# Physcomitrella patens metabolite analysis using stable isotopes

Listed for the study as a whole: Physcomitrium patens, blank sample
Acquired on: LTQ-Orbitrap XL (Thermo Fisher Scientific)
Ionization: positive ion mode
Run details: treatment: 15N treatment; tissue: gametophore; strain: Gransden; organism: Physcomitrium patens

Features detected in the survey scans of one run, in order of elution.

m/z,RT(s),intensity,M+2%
802.570,321,2.0e5,-
886.532,321,1.9e5,-
106.951,321,1.4e5,-
968.496,321,1.4e5,-
752.635,325,1.9e5,-
234.980,325,1.7e5,-
1032.525,325,1.5e5,-
787.628,325,1.5e5,-
745.647,325,1.5e5,-
376.807,326,9.1e5,-
796.614,326,8.4e5,-
878.577,326,8.4e5,-
274.873,326,8.1e5,-
880.576,326,6.6e5,35
526.758,326,6.3e5,-
358.835,326,5.9e5,-
442.796,326,5.5e5,-
962.539,326,4.9e5,-
964.537,326,4.9e5,-
610.719,326,4.5e5,-
694.681,326,4.3e5,-
778.642,326,4.0e5,66
546.728,326,3.5e5,-
862.604,326,3.0e5,80
336.949,326,2.8e5,-
696.678,326,2.7e5,-
1048.499,326,2.7e5,-
1046.501,326,2.7e5,-
410.986,326,2.6e5,-
528.756,326,2.6e5,-
294.844,326,2.5e5,-
946.565,326,2.5e5,81
462.767,326,2.3e5,-
612.717,326,2.2e5,-
630.689,326,2.1e5,-
444.794,326,1.9e5,-
754.634,326,1.9e5,-
494.947,326,1.8e5,-
276.872,326,1.7e5,-
360.833,326,1.7e5,-
